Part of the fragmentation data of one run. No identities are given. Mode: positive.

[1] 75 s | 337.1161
335.251 70
321.307 78
317.204 100
297.130 70
295.901 74
277.983 93
271.829 70
225.043 52

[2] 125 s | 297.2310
276.117 7
275.191 9
265.144 7
259.263 6
259.112 6
258.254 6
257.245 39
249.952 8
241.009 6
240.239 6
239.016 10
230.971 6
201.177 7
168.091 10
165.162 6
150.118 11
149.118 100
132.111 6
131.107 21
118.096 13
117.092 45
97.100 6

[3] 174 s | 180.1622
175.064 10
169.100 6
164.139 18
163.132 100
163.027 17
160.096 7
157.054 13
154.075 53
153.069 5
146.126 6
145.016 8
141.065 13
131.037 5
129.024 6
128.060 16
126.042 10
119.055 15
119.000 5
111.010 5
108.075 5
107.071 56
101.097 11

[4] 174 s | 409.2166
407.146 6
364.206 6
363.208 11
355.327 6
265.096 30
249.092 7
248.090 18
247.086 100
219.090 12
201.082 10
193.074 7
177.061 5
175.063 16
167.057 6
157.056 5
149.048 9
148.046 5
131.037 15
129.021 17
114.041 5
113.030 14
111.011 8

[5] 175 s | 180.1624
175.064 14
169.105 5
164.137 10
163.133 100
163.029 10
156.094 5
154.074 25
147.029 7
145.123 5
145.016 15
132.962 5
132.062 6
131.038 10
128.059 11
126.043 11
119.122 5
119.054 8
111.009 11
110.049 4
107.071 79
101.097 16
101.044 5

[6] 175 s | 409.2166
364.211 7
363.206 21
349.225 7
327.143 9
267.103 6
265.095 28
248.087 17
247.086 100
246.073 6
242.063 6
237.115 8
235.065 8
219.095 6
201.071 10
175.065 16
167.059 8
165.039 9
149.046 12
147.038 6
131.042 7
129.023 20
113.027 10

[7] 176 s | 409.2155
363.204 13
266.100 6
265.098 41
251.075 10
249.123 10
249.076 10
248.090 20
247.086 100
225.869 10
219.090 8
201.082 6
175.063 6
169.081 10
167.066 8
157.053 15
150.053 16
149.129 11
149.046 8
147.031 16
131.037 7
129.024 17
113.026 8

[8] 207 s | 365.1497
361.251 67
341.237 67
313.052 43
286.916 63
212.899 73
195.010 100
163.076 70
105.031 70

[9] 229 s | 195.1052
188.052 5
178.105 4
177.092 6
176.060 6
174.980 4
161.107 6
151.039 5
137.037 5
124.050 3
123.044 41
121.065 4
117.962 5
110.979 5
106.037 12
105.034 100

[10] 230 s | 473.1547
433.347 6
406.033 9
404.992 6
388.143 6
345.041 6
315.074 7
300.071 6
298.070 18
297.066 100
282.062 6
281.042 5
280.070 7
279.057 51
276.039 5
265.141 6
251.060 5
233.029 8
215.022 14
197.012 12
178.998 11
165.993 6
160.990 13

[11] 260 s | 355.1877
351.229 7
350.214 8
349.213 18
332.055 8
331.200 7
317.208 8
313.204 14
259.112 5
243.126 8
223.060 8
220.932 8
214.029 8
207.105 7
190.090 26
189.190 7
189.086 100
186.933 8
119.027 8

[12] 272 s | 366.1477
341.244 85
320.157 85
302.044 85
295.221 85
246.988 100
243.096 56
201.073 93
199.916 74
197.014 74
149.020 70

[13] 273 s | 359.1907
343.150 7
340.157 6
234.103 7
219.140 8
210.119 23
209.117 100
209.075 6
199.067 10
192.114 14
191.108 70
174.097 7
173.095 13
163.076 32
156.875 7
147.078 6
145.064 6
135.080 19
133.077 10
131.052 10
115.053 6
107.047 14
105.035 5

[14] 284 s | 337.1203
316.843 77
298.114 61
297.175 61
293.934 74
290.891 100
277.128 65
150.997 74
109.044 65
107.928 71

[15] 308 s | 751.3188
689.087 5
671.271 5
496.122 5
484.251 6
439.197 6
438.195 28
437.194 100
383.710 5
345.976 6
338.106 4
337.221 4
337.097 10
335.215 5
323.046 5
319.941 5
300.870 6
300.078 5
282.049 5
238.050 5

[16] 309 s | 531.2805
531.276 29
412.186 3
411.181 4
398.205 3
397.202 14
307.121 6
263.128 15
247.128 3
243.101 3
235.147 5
217.124 6
199.115 3
145.100 3
133.066 27
120.089 7
119.086 100
118.076 4
117.071 4
107.085 4
103.058 4
93.073 3
91.055 3

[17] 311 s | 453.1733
453.169 100
413.268 5
390.208 6
321.158 9

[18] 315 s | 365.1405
365.138 100
361.886 7
335.069 7
316.854 6
315.031 6
307.197 8
303.199 7
299.861 6
281.168 8
265.141 7
184.022 6

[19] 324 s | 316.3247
316.322 100
314.096 3
223.063 3
212.085 4
151.059 3
150.065 4
149.059 21
142.169 4
137.130 3
105.036 4

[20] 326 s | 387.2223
385.340 5
369.204 11
363.226 5
323.153 5
305.155 5
246.878 5
238.152 17
237.149 58
192.110 26
191.106 100
173.096 21
161.097 6
148.084 6
147.079 10
144.060 5
143.088 5
135.080 29
132.058 6
128.064 5
117.071 6
115.051 5
105.070 5

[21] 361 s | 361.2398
361.236 100
359.213 6
353.112 5
326.909 5
314.936 5
300.253 5
287.120 6
163.077 21
155.137 5
106.036 6
105.034 9

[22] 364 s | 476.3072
446.180 4
432.045 4
426.467 4
401.249 4
324.172 4
323.164 9
314.907 4
310.208 5
309.205 22
264.827 4
235.131 4
210.117 4
203.051 4
193.112 4
192.109 11
191.181 5
191.106 100
190.967 4
173.096 8
140.895 4
135.081 22
107.052 12

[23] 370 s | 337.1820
337.179 100
321.318 26
312.031 33
272.817 31
198.040 29
197.011 26
176.025 26

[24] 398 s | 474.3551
474.350 100
471.228 24
455.223 25
448.159 23
404.220 18
391.889 28
345.850 33
288.202 47
274.218 27
255.140 24
99.051 25

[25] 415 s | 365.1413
365.137 100
341.236 6
341.189 5
318.044 6
305.130 5
279.194 5
253.966 6
244.106 5
243.104 5
190.873 5
151.099 7
140.100 5

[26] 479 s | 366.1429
279.085 86
243.091 100
221.930 91

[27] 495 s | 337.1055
337.104 100
252.893 6
187.096 7

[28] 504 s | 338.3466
322.318 50
321.315 57
317.871 75
304.301 68
282.272 68
269.272 93
254.249 79
226.213 79
170.153 82
169.198 100
167.149 82
153.162 71
151.095 75
143.150 75
135.114 86
129.985 75
125.133 71
111.082 68
109.102 79
107.087 100
95.089 89

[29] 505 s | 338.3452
321.315 100
303.307 93
297.257 47
268.268 47
255.938 51
254.246 35
251.233 49
226.213 60
212.203 47
198.187 44
164.093 49
163.150 65
142.127 47
121.101 37
111.082 56
107.967 35

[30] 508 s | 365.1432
304.159 86
303.061 100
267.158 91
243.101 82
177.122 100
91.050 95

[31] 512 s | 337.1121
292.991 68
186.882 50
155.120 59
123.115 62
107.966 100

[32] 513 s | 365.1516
339.179 80
329.722 88
282.951 84
252.878 88
243.100 84
217.047 100
163.079 88
129.989 80

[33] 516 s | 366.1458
349.301 68
271.894 55
184.883 53
151.095 100

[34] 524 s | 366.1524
336.887 88
318.342 96
293.168 76
262.847 80
161.137 80
149.023 100

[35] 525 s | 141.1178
139.083 17
121.962 23
116.973 19
113.090 14
112.087 100
98.071 34

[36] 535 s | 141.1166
141.114 100
121.037 7
118.970 6
116.980 6
113.091 12
112.087 47
99.967 6
98.072 11

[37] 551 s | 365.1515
353.101 100
330.105 77
303.126 77
279.098 81
255.159 96
244.115 92
243.091 65
217.044 73
192.947 73
141.116 73
129.983 73
110.062 92

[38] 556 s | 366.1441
366.139 100
213.023 17
151.099 15
125.099 18
118.970 18

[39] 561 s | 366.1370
366.140 100
364.143 24
347.264 18
329.253 18
311.140 17
229.207 17
191.065 21
151.102 17
117.059 17

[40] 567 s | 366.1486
363.210 91
319.283 96
268.707 96
243.096 65
151.100 96
149.030 100
129.988 83

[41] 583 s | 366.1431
366.140 100
347.316 28
235.047 28
151.100 25
141.116 28

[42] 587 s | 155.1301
155.129 100
112.086 11

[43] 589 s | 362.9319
361.198 27
349.252 18
240.180 23
226.954 42
192.950 23
164.074 31
163.076 100
158.964 57
151.097 19
139.050 19
119.085 19
107.968 54
106.038 21
105.034 50

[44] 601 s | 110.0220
100.014 37
99.014 100
98.000 27
92.003 37
90.008 53
81.943 30

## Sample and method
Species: Homo sapiens
Acquired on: maXis
Material: skin swab
Study: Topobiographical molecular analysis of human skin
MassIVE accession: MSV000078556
